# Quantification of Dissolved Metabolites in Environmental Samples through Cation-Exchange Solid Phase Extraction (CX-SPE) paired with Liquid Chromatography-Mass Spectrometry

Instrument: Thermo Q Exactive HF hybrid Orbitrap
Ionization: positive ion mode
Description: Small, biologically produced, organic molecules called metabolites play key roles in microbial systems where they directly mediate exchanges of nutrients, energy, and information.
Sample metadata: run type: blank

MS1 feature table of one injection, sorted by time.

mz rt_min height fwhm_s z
280.154 1.75 3.0e4 16 -
131.107 1.77 6.6e4 17 -
210.185 1.77 5.1e4 17 -
289.249 1.77 4.7e4 8 -
123.117 1.77 4.6e4 17 -
165.091 1.77 4.3e4 23 -
223.115 1.77 3.2e4 4 -
302.244 1.78 1.1e5 17 -
109.102 1.78 1.0e5 15 -
155.107 1.78 9.3e4 16 -
145.134 1.78 7.4e4 11 -
214.180 1.78 7.2e4 15 -
166.144 1.78 7.1e4 6 -
189.091 1.78 6.5e4 14 -
218.117 1.78 5.8e4 25 -
218.154 1.78 5.7e4 13 -
177.127 1.78 5.6e4 10 -
216.138 1.78 5.2e4 17 -
173.165 1.78 4.0e4 11 -
265.155 1.78 3.7e4 13 -
163.112 1.80 1.4e5 8 -
89.071 1.80 1.2e5 11 -
382.441 1.80 1.1e5 23 -
200.164 1.80 1.1e5 20 -
91.055 1.80 1.1e5 48 -
183.102 1.80 9.8e4 9 -
179.128 1.80 9.4e4 6 -
123.081 1.80 7.1e4 40 -
234.149 1.80 6.8e4 19 -
209.100 1.80 6.7e4 13 -
252.207 1.80 6.3e4 8 -
232.133 1.80 6.0e4 19 -
202.123 1.80 5.9e4 22 -
172.146 1.80 5.9e4 7 -
234.112 1.80 5.4e4 18 -
221.074 1.80 4.8e4 9 -
250.144 1.80 4.7e4 26 -
246.170 1.80 4.7e4 19 -
161.096 1.80 4.4e4 19 -
105.070 1.80 4.2e4 37 -
277.155 1.80 4.0e4 31 -
272.128 1.80 3.9e4 21 -
177.091 1.80 3.8e4 11 -
286.144 1.80 3.7e4 22 -
353.207 1.80 3.7e4 31 -
175.112 1.80 3.5e4 7 -
228.159 1.80 3.5e4 24 -
275.278 1.80 3.2e4 29 -
230.154 1.80 3.1e4 12 -
259.165 1.80 2.9e4 4 -
150.091 1.81 1.3e5 13 -
220.133 1.81 8.8e4 24 -
262.144 1.81 6.9e4 46 -
213.160 1.81 6.2e4 16 -
159.149 1.81 5.2e4 8 -
137.096 1.81 4.5e4 14 -
141.091 1.81 4.3e4 24 -
270.113 1.81 4.2e4 9 -
252.159 1.81 4.1e4 31 -
148.112 1.81 3.5e4 19 -
286.249 1.81 3.3e4 27 -
210.091 1.81 3.2e4 5 -
116.107 1.83 1.3e5 10 -
158.096 1.83 1.3e5 10 -
238.201 1.83 1.1e5 7 -
210.170 1.83 1.0e5 6 -
193.134 1.83 9.4e4 95 -
168.065 1.83 6.2e4 6 -
439.058 1.83 4.4e4 4 -
170.154 1.83 4.0e4 19 -
137.107 1.83 3.8e4 8 -
379.332 1.83 3.8e4 6 -
134.097 1.83 3.7e4 17 -
306.170 1.83 3.3e4 6 -
278.139 1.83 2.9e4 12 -
238.180 1.84 7.9e4 14 -
179.118 1.84 5.2e4 35 -
286.157 1.84 5.0e4 14 -
116.071 1.84 4.1e4 12 -
300.112 1.84 4.0e4 4 -
195.084 1.84 3.1e4 5 -
242.175 1.84 3.0e4 5 -
72.045 1.86 1.2e5 16 -
117.091 1.86 1.0e5 11 -
175.075 1.86 6.4e4 20 -
230.118 1.86 6.3e4 24 -
240.159 1.86 3.1e4 7 -
206.118 1.87 1.2e5 17 -
302.196 1.87 7.9e4 9 -
152.128 1.87 7.8e4 6 -
216.159 1.87 6.6e4 12 -
155.053 1.87 6.4e4 7 -
224.165 1.87 5.3e4 19 -
131.118 1.87 4.8e4 16 -
250.086 1.87 4.7e4 16 -
108.081 1.87 3.9e4 17 -
228.102 1.87 3.7e4 11 -
154.098 1.87 3.5e4 10 -
207.149 1.87 3.1e4 7 -
371.228 1.87 3.1e4 10 -
240.181 1.87 2.9e4 5 -
266.139 1.87 2.8e4 10 -
182.139 1.89 6.2e4 6 -
187.080 1.89 6.2e4 5 -
314.181 1.89 5.7e4 9 -
121.101 1.89 4.5e4 35 -
154.123 1.90 1.1e5 19 -
134.090 1.90 6.9e4 12 -
186.149 1.90 6.6e4 28 -
139.112 1.90 4.4e4 19 -
156.081 1.90 3.9e4 10 -
212.164 1.92 1.2e5 18 -
327.201 1.92 9.7e4 9 -
144.081 1.92 7.2e4 9 -
157.134 1.92 6.8e4 9 -
237.196 1.92 5.4e4 12 -
172.039 1.92 5.3e4 7 -
346.270 1.92 5.2e4 6 -
288.217 1.92 4.4e4 6 -
229.032 1.92 4.0e4 5 -
186.091 1.92 3.9e4 16 -
302.305 1.92 3.4e4 20 -
201.160 1.92 3.2e4 6 -
339.264 1.92 3.0e4 11 -
182.060 1.92 2.7e4 8 -
156.138 1.94 1.3e5 14 -
190.123 1.94 1.2e5 18 -
124.112 1.94 7.8e4 10 -
216.102 1.94 7.3e4 15 -
196.133 1.94 4.9e4 36 -
299.161 1.94 3.5e4 19 -
193.095 1.94 3.4e4 6 -
323.057 1.94 3.2e4 20 -
331.201 1.94 3.1e4 14 -
174.149 1.95 4.4e4 9 -
198.124 1.95 3.8e4 16 -
137.107 1.95 2.9e4 18 -
353.207 1.95 2.8e4 18 -
578.274 1.95 2.7e4 6 -
125.060 1.97 1.1e5 7 -
348.134 1.97 9.6e4 6 -
121.065 1.97 9.2e4 6 -
169.134 1.97 5.6e4 13 -
121.029 1.97 5.1e4 16 -
260.128 1.97 4.0e4 44 -
109.065 1.97 3.2e4 14 -
235.118 1.97 2.8e4 4 -
240.123 1.97 2.5e4 9 -
241.118 1.98 9.6e4 6 -
210.149 1.98 8.7e4 20 -
442.275 1.98 5.5e4 20 -
179.128 1.98 4.9e4 6 -
208.080 1.98 4.3e4 10 -
95.050 1.98 3.9e4 20 -
329.280 1.98 3.3e4 19 -
125.096 2.00 1.4e5 7 -
148.076 2.00 1.3e5 8 -
285.181 2.00 1.1e5 25 -
107.086 2.00 7.0e4 11 -
130.065 2.00 6.8e4 9 -
284.197 2.00 6.8e4 22 -
466.982 2.00 5.2e4 5 -
124.040 2.00 4.7e4 8 -
667.162 2.00 3.5e4 7 -
81.070 2.00 3.4e4 8 -
161.107 2.00 3.4e4 4 -
216.066 2.00 2.8e4 7 -
205.086 2.00 2.6e4 5 -
240.065 2.00 2.6e4 6 -
171.092 2.00 2.3e4 7 -
192.102 2.01 7.8e4 40 -
218.048 2.01 7.7e4 4 -
185.117 2.01 7.1e4 9 -
226.090 2.01 6.3e4 8 -
235.075 2.01 6.0e4 4 -
160.133 2.01 5.5e4 9 -
304.132 2.01 5.4e4 4 -
445.000 2.01 4.8e4 5 -
85.065 2.01 4.6e4 8 -
296.170 2.01 3.6e4 8 -
260.959 2.01 3.5e4 6 -
133.076 2.01 2.2e4 7 -
248.186 2.03 1.0e5 8 -
207.092 2.03 3.4e4 7 -
215.139 2.03 2.8e4 12 -
139.087 2.04 8.9e4 23 -
284.207 2.04 7.6e4 7 -
298.156 2.04 5.1e4 12 -
183.055 2.04 3.0e4 8 -
174.113 2.06 9.3e4 9 -
224.071 2.06 9.0e4 15 -
111.044 2.06 5.9e4 6 -
177.102 2.06 5.0e4 20 -
171.102 2.06 4.2e4 7 -
113.060 2.06 3.8e4 16 -
454.347 2.06 3.2e4 11 -
126.078 2.06 2.8e4 17 -
96.056 2.07 2.6e4 10 -
123.117 2.07 2.6e4 7 -
104.037 2.09 7.8e4 530 -
